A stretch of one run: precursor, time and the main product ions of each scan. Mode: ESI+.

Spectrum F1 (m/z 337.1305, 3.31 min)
129.0694 11
130.0778 11
151.0623 10
167.0626 10
167.1037 11
177.0846 10
199.1012 10
201.1290 11
212.0963 10
273.1499 11
275.1053 10
293.0612 10
310.1544 10
335.1832 100

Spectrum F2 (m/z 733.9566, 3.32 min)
110.0724 37
187.1085 36
284.1247 35
328.1923 38
349.1002 38
389.1555 36
411.7040 37
437.2512 37
447.7499 42
480.2189 44
483.2395 40
517.7863 42
551.2902 37
732.3732 100

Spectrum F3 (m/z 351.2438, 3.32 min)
98.1057 35
99.0592 35
151.0947 88
179.1326 32
194.0863 43
221.1141 32
271.0871 38
291.1127 32
293.1361 34
302.1051 35
333.2950 37
349.1060 35
349.1625 57
349.1976 100

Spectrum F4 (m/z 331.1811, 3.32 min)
105.0338 29
149.0597 100
150.0648 17
151.0757 43
155.0767 15
181.0651 13
207.0480 12
209.0621 12
255.1015 26
285.1115 13
287.1282 38
288.1281 18
292.0988 12
313.1403 12

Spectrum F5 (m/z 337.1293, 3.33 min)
91.0553 17
98.0565 18
125.0958 16
139.0046 17
150.0597 18
158.0670 18
177.0842 20
192.0448 21
207.1425 21
221.0786 18
268.0773 18
271.2802 17
321.2108 30
335.1818 100

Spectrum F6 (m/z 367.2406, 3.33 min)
139.0468 3
223.1676 3
233.1130 3
243.1026 6
251.1237 14
252.1256 5
256.1204 3
291.1581 3
294.1455 3
309.1154 4
309.1680 10
350.2401 4
365.1360 100
365.1933 12

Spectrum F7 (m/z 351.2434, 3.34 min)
105.0376 21
145.1020 32
151.0721 21
167.0382 18
193.0822 25
204.0977 19
221.0964 27
235.0933 45
246.0772 18
293.1386 53
333.2001 40
338.1070 20
349.1661 62
349.2020 100

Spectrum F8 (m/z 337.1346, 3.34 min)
137.0565 13
151.0649 12
151.1455 12
165.0003 13
166.0747 13
217.1673 13
220.0304 14
258.1033 12
288.0557 12
295.1616 14
296.0880 13
311.0515 13
321.1716 12
335.1838 100

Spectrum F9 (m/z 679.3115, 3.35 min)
195.1285 8
331.1212 9
336.1956 8
337.1050 84
338.1097 8
365.0930 8
365.1362 100
366.1400 28
367.1432 9
367.2116 9
467.9260 9
556.1810 8
572.3324 8
677.3733 10

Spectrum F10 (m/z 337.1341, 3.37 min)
91.0534 19
103.0503 19
106.0610 19
144.0901 18
161.0177 18
181.0504 39
193.1229 19
209.0748 31
281.1432 19
291.1606 22
313.1108 46
327.0992 22
335.1087 22
335.1844 100

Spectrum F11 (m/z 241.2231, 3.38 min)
105.0318 100
106.0365 36
119.0850 47
135.0807 35
143.1014 42
163.0763 58
181.0811 34
187.1529 36
191.0983 34
207.1404 57
214.0729 40
220.0835 53
223.1351 43
239.1269 43

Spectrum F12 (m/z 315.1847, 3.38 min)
99.0454 6
105.0328 40
107.0509 6
117.0378 6
149.0599 100
150.0620 13
163.1109 6
187.1039 6
195.0709 6
211.0735 10
231.1714 7
249.1558 6
279.1391 20
313.1592 17

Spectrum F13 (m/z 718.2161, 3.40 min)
129.1014 100
131.0489 59
149.0993 51
181.0523 56
186.1236 81
201.1215 54
215.1370 50
283.1436 59
335.1815 73
391.2449 54
652.3942 51
682.1675 63
682.3735 79
682.5724 52

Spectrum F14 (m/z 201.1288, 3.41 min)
95.0845 6
101.0606 45
111.0440 100
112.0459 13
121.0683 8
125.0069 4
129.0547 81
130.0598 12
137.0978 11
147.0636 14
155.1079 6
163.1120 5
183.0980 16
185.0123 5

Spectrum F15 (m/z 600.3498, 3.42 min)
159.0770 67
160.1183 49
187.0721 65
199.0714 71
201.1223 90
229.1203 100
286.1403 69
337.1065 60
365.1388 64
388.1326 50
481.2183 54
568.8050 63
579.2857 55
595.7974 49

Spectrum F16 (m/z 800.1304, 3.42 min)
129.1035 78
179.1060 46
187.0715 100
229.1204 51
243.1380 47
245.0808 72
258.1469 70
344.1462 84
358.1590 58
427.1916 43
498.2538 47
531.2369 55
627.7305 58
718.8891 58

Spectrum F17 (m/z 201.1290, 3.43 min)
101.0597 48
111.0433 100
112.0525 7
113.0521 9
127.1163 7
129.0547 70
130.0551 14
136.0830 9
137.0924 11
147.0658 12
155.1072 10
156.1054 9
165.0934 10
183.0996 21

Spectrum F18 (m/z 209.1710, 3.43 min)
99.0430 18
105.0340 12
106.0753 11
109.1031 17
119.0864 13
123.0812 21
123.1164 12
133.1021 18
136.0823 13
149.0628 18
153.0936 19
165.1280 100
166.1314 11
173.1359 16

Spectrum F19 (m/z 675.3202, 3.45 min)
137.0596 13
151.0387 100
163.0753 9
169.0491 22
181.0500 15
295.0797 7
313.0910 60
314.0955 10
327.1586 7
337.1037 10
343.1040 11
343.1570 5
345.1686 10
365.1355 18

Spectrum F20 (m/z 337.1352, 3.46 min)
95.0887 23
133.0630 26
163.1311 26
173.1341 23
177.0524 24
184.0892 27
192.0889 36
206.0879 27
217.0882 26
241.1000 25
280.1976 25
286.0783 26
296.2180 29
335.1841 100

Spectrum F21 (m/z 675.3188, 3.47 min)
151.0392 100
152.0422 8
163.0772 13
169.0504 13
221.1121 7
277.0635 7
295.0845 7
313.0912 65
314.0988 6
327.1645 10
328.1600 7
337.1046 20
345.1680 8
365.1342 59

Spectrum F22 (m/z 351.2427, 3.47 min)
105.0316 51
108.0151 38
137.0589 38
150.0647 33
167.0164 33
193.1182 48
199.0452 38
237.0423 35
261.1050 33
271.1232 36
284.0979 42
307.1263 39
331.1842 55
349.1942 100

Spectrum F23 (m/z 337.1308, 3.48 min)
93.0659 79
124.0750 75
149.0580 79
151.0771 100
193.1209 93
215.0368 89
227.0992 89
229.0662 89
250.1327 96
280.1440 89
303.1602 100
303.2260 82
318.2389 79
335.1791 79

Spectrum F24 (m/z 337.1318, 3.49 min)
91.0535 17
123.0695 16
142.0592 17
149.1309 18
169.0008 17
169.1999 17
173.1354 20
233.0737 17
258.1323 18
279.1035 17
293.1908 17
335.1125 17
335.1398 42
335.1837 100

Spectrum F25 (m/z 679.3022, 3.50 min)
177.0882 4
181.0564 3
323.2203 3
335.1817 6
337.1051 39
338.1115 8
365.1355 100
366.1399 26
367.1428 4
402.2342 3
507.1739 3
559.6802 4
676.7877 3
677.2957 4

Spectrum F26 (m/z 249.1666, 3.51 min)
110.1038 70
129.0582 54
137.0636 78
140.1439 70
141.0255 62
143.1085 54
162.1019 57
164.0798 54
187.0224 57
193.1154 68
215.1010 84
231.0263 65
247.0831 100
247.1258 57

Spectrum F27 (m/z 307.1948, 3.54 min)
105.0714 9
107.0500 40
108.0523 12
131.0497 100
132.0548 11
133.0636 20
147.0870 16
158.0770 13
159.0800 28
165.0632 9
173.0952 11
173.1248 9
187.1120 25
259.1522 10

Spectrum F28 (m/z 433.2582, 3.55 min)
107.0486 36
131.0498 25
145.0658 8
147.0800 8
159.0810 9
187.1140 13
189.1260 9
213.1292 11
307.1690 100
308.1700 24
349.1821 26
350.1808 9
361.1810 24
362.1803 8

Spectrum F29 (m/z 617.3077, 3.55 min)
107.0494 57
201.0135 24
213.1372 25
241.1372 21
267.0660 22
283.1604 24
284.1746 41
371.2166 23
465.1041 22
548.2389 29
614.2415 37
614.7520 100
615.2497 46
615.7606 29

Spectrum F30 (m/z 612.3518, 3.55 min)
107.0489 27
150.0749 21
173.0610 11
259.0783 8
267.1536 9
283.1708 100
284.1723 16
295.1041 22
301.1790 12
307.1679 42
308.1711 13
349.1830 17
361.1797 21
421.2382 9

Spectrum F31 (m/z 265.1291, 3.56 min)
115.0535 20
117.0691 12
130.0403 11
145.0633 24
147.0435 7
156.0594 9
173.0603 71
190.0631 46
203.0696 20
205.0867 100
206.0875 7
217.0866 31
235.0933 10
249.1497 10

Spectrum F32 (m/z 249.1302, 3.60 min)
111.0782 65
139.0610 79
149.0581 71
165.1001 68
187.9290 65
189.0918 100
193.1138 74
197.0169 71
203.0682 91
205.0790 74
210.0342 76
224.0479 71
227.0247 65
237.0149 74

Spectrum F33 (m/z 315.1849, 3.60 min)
91.9435 5
105.0325 27
105.0688 15
107.0493 100
121.0664 8
133.0650 52
134.0671 13
149.0595 67
150.0650 10
177.0913 10
191.1071 14
239.1316 5
277.1197 8
284.1282 6

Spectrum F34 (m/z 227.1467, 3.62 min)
95.0830 11
105.0683 11
107.0840 12
119.0854 22
125.0567 11
135.1168 49
145.1005 15
149.0584 23
163.1107 100
181.1203 23
182.1155 10
207.1404 12
209.1174 59
210.1210 10

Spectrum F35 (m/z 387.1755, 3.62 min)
191.0717 21
195.0663 21
250.0611 16
291.0994 19
305.0792 30
307.0907 36
319.0977 30
325.1073 17
337.1075 100
339.1200 37
351.1198 49
357.1325 26
369.1339 46
370.1384 32

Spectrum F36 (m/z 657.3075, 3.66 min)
107.0491 7
149.0615 4
176.0777 4
181.0504 100
182.0559 13
199.0624 6
235.0996 5
241.0714 5
297.1434 5
321.1484 10
339.1565 6
343.1016 38
344.1085 8
363.1562 5

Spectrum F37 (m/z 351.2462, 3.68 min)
102.0657 21
109.0653 20
125.0336 21
151.0952 35
195.0987 43
233.1617 23
257.1876 25
263.1813 23
279.1765 21
299.2026 29
313.3105 21
333.1718 22
347.1974 21
349.1976 100

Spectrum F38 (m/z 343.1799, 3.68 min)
105.0331 37
109.1172 4
124.0861 4
137.0566 4
155.1058 8
163.0746 100
164.0770 11
171.0997 6
197.0950 4
199.0789 4
267.1533 4
303.1222 6
311.2222 7
317.1156 4

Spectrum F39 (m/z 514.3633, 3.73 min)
105.0744 10
215.1265 99
216.1285 10
247.1889 13
259.1576 15
303.1833 20
304.1768 12
365.1363 12
415.2397 11
435.2516 20
479.2878 100
480.2878 33
497.2938 29
498.2969 15

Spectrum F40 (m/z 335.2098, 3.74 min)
105.0329 100
149.0579 90
149.0993 44
150.0628 74
165.0694 41
198.0619 38
210.1292 48
229.1685 41
275.2011 39
277.1902 46
285.1041 43
311.0833 44
319.1618 71
333.2117 39

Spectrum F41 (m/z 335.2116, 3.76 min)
105.0333 47
109.1006 35
120.0786 39
135.0391 35
149.0604 100
150.0593 75
151.0405 32
186.1099 32
249.0742 35
267.0790 32
276.0230 31
281.1457 31
306.1550 37
333.1960 40

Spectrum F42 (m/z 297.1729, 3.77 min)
99.0807 23
181.0666 31
189.0669 28
194.0751 27
197.0560 28
209.1164 40
211.0761 21
213.0872 31
219.0753 21
223.0755 41
237.0900 78
257.2474 31
279.1371 100
280.1403 30

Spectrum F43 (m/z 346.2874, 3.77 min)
105.0323 14
125.0935 24
131.0808 12
163.0773 15
164.0783 38
211.1712 47
212.1725 19
235.1717 16
253.1763 13
275.1988 22
293.2095 50
310.2386 13
311.2217 100
312.2251 23

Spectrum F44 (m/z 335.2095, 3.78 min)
97.0570 49
97.9798 51
105.0328 53
117.0658 53
120.0843 53
137.1008 51
150.0661 93
169.0111 53
187.1203 53
224.0954 64
311.0587 60
321.0970 100
333.1763 51
333.2174 60

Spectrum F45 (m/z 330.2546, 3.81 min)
105.0338 26
119.0849 7
149.0589 100
150.0638 10
172.0148 7
197.1131 11
209.1168 31
210.1148 9
236.0425 9
249.1244 8
249.1809 10
295.1906 35
296.1924 17
301.1454 9

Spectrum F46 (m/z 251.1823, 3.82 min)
119.0532 36
161.0228 35
173.0606 39
179.0981 58
187.0685 35
189.0726 38
193.0960 36
197.0642 39
217.0522 36
221.0610 42
223.0727 39
234.1554 36
235.1300 39
249.1482 100

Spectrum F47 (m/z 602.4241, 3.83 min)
110.0704 14
129.1024 16
132.1012 20
215.1275 100
216.1328 26
259.1499 21
261.1062 16
337.1879 19
365.1367 18
378.2086 15
391.2292 18
567.3383 63
585.3459 44
586.3381 15

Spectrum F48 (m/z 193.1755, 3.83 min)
78.0677 3
95.0481 3
105.0337 100
106.0388 4
107.0852 4
119.0849 3
123.0444 16
123.0760 3
133.1016 5
135.1172 13
137.0961 2
175.0871 3
175.1480 4
177.0877 7

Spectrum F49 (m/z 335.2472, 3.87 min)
105.0328 64
106.0371 36
141.0873 30
150.0649 100
151.1088 27
163.0270 27
174.0677 27
177.0180 31
217.1432 30
218.1058 32
252.0954 28
258.1033 28
277.1744 33
333.1669 62

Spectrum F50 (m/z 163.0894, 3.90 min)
100.0252 3
105.0335 100
106.0371 8
107.0358 2
109.1026 2
133.0112 2

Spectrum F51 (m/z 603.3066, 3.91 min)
105.0335 6
110.0745 6
172.0956 5
181.0830 4
183.1032 5
261.1106 17
262.1014 6
339.1936 4
344.1253 4
365.1374 100
366.1411 34
367.1590 6
369.2664 4
592.3722 5

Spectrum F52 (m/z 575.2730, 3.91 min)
110.0704 6
143.1084 11
214.1396 7
261.1098 46
298.1990 8
335.2214 8
337.1034 100
338.1075 21
339.1168 10
340.1390 8
363.1732 6
365.1351 25
425.5170 7
552.1746 7

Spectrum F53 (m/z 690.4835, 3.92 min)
105.0686 40
117.0707 42
125.0591 40
141.0661 49
163.0727 48
215.1281 100
259.1520 40
263.1649 44
290.1820 44
347.1758 43
351.2166 63
365.1353 57
655.3942 51
673.4002 59

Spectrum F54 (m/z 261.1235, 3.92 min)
92.0616 42
123.0781 100
132.0567 39
133.0960 40
147.1175 40
168.0766 42
185.1183 63
199.0674 37
207.1353 42
208.0906 46
217.1555 37
227.0214 40
227.1638 40
237.0544 40

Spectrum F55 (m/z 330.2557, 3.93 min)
105.0326 38
121.1032 21
132.0887 9
149.0589 100
150.0607 12
163.0777 8
202.1085 8
209.1235 21
212.1484 10
219.1288 11
221.0519 10
251.1666 10
295.1910 15
311.1917 10

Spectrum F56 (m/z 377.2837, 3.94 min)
125.0987 8
143.1056 15
149.0555 14
185.1238 8
190.1319 8
193.1706 9
217.1430 27
218.1422 12
219.1819 7
284.6878 8
356.1151 8
359.2421 100
359.3113 10
360.2444 17

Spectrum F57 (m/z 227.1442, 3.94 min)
95.0849 70
109.1005 68
134.1049 65
149.0581 100
151.1101 100
153.0703 57
160.9899 57
165.1229 68
173.0097 68
174.0966 73
175.1133 57
183.1355 62
183.1597 57
191.1147 57

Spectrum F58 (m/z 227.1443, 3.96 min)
99.0433 23
105.0319 60
121.0989 22
125.0970 22
127.1141 22
132.0728 27
143.9540 24
143.9898 26
147.9532 21
149.0608 100
150.0657 21
180.1078 27
186.9586 30
207.1367 22

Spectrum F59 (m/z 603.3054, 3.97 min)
111.0838 2
137.0938 2
197.0027 3
239.1222 4
261.1104 24
262.1146 5
263.1135 3
335.2579 2
363.1802 2
365.1352 100
366.1384 25
367.1434 4
385.1223 3
575.3329 3

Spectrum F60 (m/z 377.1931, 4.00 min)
105.0345 15
133.1053 6
148.0064 6
160.9890 6
163.0751 6
163.1134 6
178.9979 12
197.0096 8
204.1091 6
258.1014 100
260.0939 10
279.0800 6
295.0872 15
357.2228 6

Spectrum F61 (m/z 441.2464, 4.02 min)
105.0335 59
115.0801 59
138.0615 54
153.0973 57
175.1317 54
227.1322 93
228.0620 54
232.1031 57
243.1758 54
261.1071 100
327.1493 57
432.9269 63
438.2834 96
439.2302 65

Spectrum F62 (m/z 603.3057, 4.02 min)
129.0716 4
261.1092 19
262.1102 3
299.1657 4
337.1132 4
365.1364 100
365.2129 4
366.1379 17
367.1371 4
390.1796 3
452.2667 3
511.5346 3
529.5651 3
603.3000 4

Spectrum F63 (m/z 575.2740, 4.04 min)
110.0682 4
119.0834 5
160.9898 5
261.1094 40
262.1116 12
337.1052 100
337.1959 5
338.1072 18
339.1144 5
340.0709 7
365.1358 8
366.1361 4
431.1375 4
439.1417 4

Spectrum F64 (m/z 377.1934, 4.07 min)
105.0332 6
160.9915 7
179.0000 6
191.0565 4
197.0103 5
197.0816 8
215.0233 6
219.0238 3
258.1019 100
259.1035 7
277.0761 8
295.0833 15
313.0966 8
375.1706 4

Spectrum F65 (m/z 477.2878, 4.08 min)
105.0336 28
117.0921 15
118.0943 7
123.0425 7
163.0760 100
164.0790 7
227.1232 5
239.1268 59
240.1318 12
274.0904 6
301.1642 6
357.1324 5
445.2424 8
457.2290 5

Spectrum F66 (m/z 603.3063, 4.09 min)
95.0849 3
107.0769 3
114.0926 4
167.0343 3
183.9274 3
223.1023 3
261.1097 31
262.1162 3
363.1714 4
365.1365 100
366.1408 29
367.1403 8
415.2366 3
467.1006 4

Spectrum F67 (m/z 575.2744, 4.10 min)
133.0663 6
133.0831 6
139.0773 5
170.1372 6
235.0842 5
261.1102 69
262.1111 7
337.1039 100
338.1072 27
360.0240 5
365.1304 20
366.1432 6
445.2530 5
572.2658 5

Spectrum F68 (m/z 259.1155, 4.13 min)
83.1182 21
105.0723 21
106.0853 53
133.0984 22
147.9604 23
163.0778 25
164.0788 22
167.1560 24
185.1292 23
199.1690 100
200.0590 25
210.0772 26
215.0921 23
224.1369 30

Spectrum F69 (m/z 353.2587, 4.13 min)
109.1026 35
144.0948 36
149.0604 36
155.0717 41
171.1163 36
175.1475 36
183.2108 40
193.1252 35
209.1359 35
239.0914 38
252.1238 36
275.0855 44
351.2154 100
351.2878 40

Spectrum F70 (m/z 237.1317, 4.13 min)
105.0336 61
107.0893 5
111.0793 6
115.0780 6
117.0905 6
147.1127 6
163.0755 100
164.0765 11
169.1144 6
193.1098 6
198.0925 6
199.8593 6
219.1819 7
220.1012 6

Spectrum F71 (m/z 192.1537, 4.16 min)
91.0544 14
119.0492 100
119.0857 11
133.0663 18
135.1139 10
136.1248 10
143.0537 12
149.0531 11
151.1504 10
152.0610 17
163.1134 11
167.9814 13
169.9739 12
171.0253 12

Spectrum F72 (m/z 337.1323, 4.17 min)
112.9931 53
123.0814 53
131.0884 41
153.0925 53
163.1134 76
173.0620 53
191.1092 47
303.1912 51
317.0836 43
317.1969 43
318.2246 43
327.0797 55
335.1897 63
335.2162 100

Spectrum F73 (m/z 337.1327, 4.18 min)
99.0434 25
147.1152 21
153.0925 19
166.0901 17
184.1081 17
188.1142 19
191.0075 19
191.1037 17
230.1024 19
235.1787 18
247.1107 20
321.2001 26
335.1366 30
335.2196 100

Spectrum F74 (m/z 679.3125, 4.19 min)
117.0736 8
181.1063 8
189.1299 7
264.1595 8
296.1701 7
310.6940 7
337.1043 58
338.1099 15
365.1364 100
366.1392 34
409.2405 7
647.3683 8
676.7976 8
677.3871 7

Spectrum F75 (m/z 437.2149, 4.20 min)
125.0970 24
142.0752 17
208.0677 16
209.0756 16
218.1147 27
227.1293 17
235.1314 31
274.1630 16
282.1641 18
377.1584 100
378.1663 26
401.1977 18
435.0726 16
435.2667 61

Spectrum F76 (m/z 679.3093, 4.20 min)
155.0935 10
179.0900 9
187.1106 10
276.0741 9
337.1050 54
338.1081 25
365.1355 100
366.1400 36
367.1416 12
379.2028 10
404.7098 9
429.7600 11
518.2930 10
573.9316 10

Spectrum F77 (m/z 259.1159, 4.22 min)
97.0647 74
105.0325 71
106.0712 76
113.0607 74
115.0758 65
116.9990 71
118.1027 85
127.1162 85
147.0765 74
159.1185 71
164.0792 100
196.0800 88
251.0704 74
257.0828 91

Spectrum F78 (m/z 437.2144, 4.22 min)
125.0957 20
151.0330 16
208.0703 21
235.1318 20
246.1394 20
275.2074 14
317.1345 20
377.1567 100
378.1639 16
399.2305 14
403.2031 18
416.2342 19
417.2371 16
435.2674 15

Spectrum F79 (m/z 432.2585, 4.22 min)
171.0989 16
189.1121 7
190.1181 5
227.1259 63
228.1331 20
235.1315 10
245.1372 100
246.1424 11
295.1520 7
397.2239 45
398.2226 12
415.2327 78
416.2377 18
430.2791 5

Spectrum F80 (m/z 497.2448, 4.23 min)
91.0552 4
107.0884 5
175.1080 5
193.0765 7
208.0648 5
232.1395 6
259.0942 100
260.1032 19
261.1098 65
262.1132 13
337.1024 4
437.1768 4
460.2762 6
495.2202 5

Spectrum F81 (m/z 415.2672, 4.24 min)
125.0944 33
158.0719 17
171.1024 51
189.1112 40
227.1287 100
228.1267 25
259.0947 23
261.1093 44
262.1106 29
299.1714 18
322.2448 21
371.0852 19
381.2512 18
397.2224 67

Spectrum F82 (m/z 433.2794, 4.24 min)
97.1027 6
105.0693 6
107.0844 9
125.0965 9
171.1040 10
189.1105 14
227.1279 76
228.1299 14
245.1381 100
246.1417 8
397.2184 46
398.2292 12
415.2340 74
416.2325 15

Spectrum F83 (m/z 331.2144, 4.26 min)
105.0346 43
149.0597 100
150.0614 22
155.0567 8
159.1034 9
166.0566 9
177.0878 42
182.0876 9
195.0958 9
209.1473 8
218.0177 8
226.2157 19
230.0841 9
267.0981 9

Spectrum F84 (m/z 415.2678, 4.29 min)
108.1411 9
143.1037 9
171.1005 54
172.1045 14
189.1138 47
190.1177 16
227.1278 100
228.1292 11
229.1450 9
262.1114 18
264.1173 17
379.2498 11
397.2183 42
398.2227 11

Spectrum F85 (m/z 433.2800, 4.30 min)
97.1009 5
117.0722 3
125.0956 4
171.1007 8
189.1120 9
227.1282 84
228.1305 12
229.1315 4
245.1386 44
246.1418 7
397.2231 31
398.2248 7
415.2319 100
416.2379 15

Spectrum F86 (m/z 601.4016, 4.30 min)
105.0315 10
123.0914 6
227.1293 8
261.1127 27
283.1712 20
291.1820 8
340.6819 6
363.1731 8
365.1364 100
366.1374 14
367.1393 7
402.1898 6
527.1385 6
599.3470 8

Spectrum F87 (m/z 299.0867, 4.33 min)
105.0694 7
107.0492 100
108.0518 10
133.0651 15
143.1061 4
189.0206 4
214.9143 4
227.0155 9
266.9954 12
267.9911 5
270.2040 5
281.0569 9
282.0521 6
297.1358 5

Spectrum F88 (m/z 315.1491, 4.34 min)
75.9826 5
105.0334 41
107.0493 38
133.0652 10
145.1205 5
149.0604 100
150.0638 10
166.0799 5
188.0569 5
199.0956 5
247.1231 5
254.0882 6
297.1459 11
298.1099 5

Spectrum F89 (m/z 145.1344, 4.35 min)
97.0628 25
103.0743 53
107.0851 32
109.1026 100
110.1010 26
115.0735 42
117.0917 61
118.0932 28
122.0187 39
123.0406 24
125.9890 25
127.1144 34
128.9474 22

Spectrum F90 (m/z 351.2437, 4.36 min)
123.0847 48
144.0828 42
167.1071 44
191.1323 60
197.1143 48
207.0651 46
209.1608 52
247.0668 60
251.1209 67
259.0624 44
300.0765 44
346.3899 44
349.1957 100
349.2383 54

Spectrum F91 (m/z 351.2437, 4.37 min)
97.0667 55
105.0325 43
105.0661 47
109.0714 47
201.0979 43
213.1486 45
227.0603 47
254.1546 51
275.0557 51
284.8454 57
291.1888 45
315.1816 45
331.1893 59
349.1950 100

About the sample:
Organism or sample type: Homo sapiens
MS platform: maXis
Material: skin swab
Title: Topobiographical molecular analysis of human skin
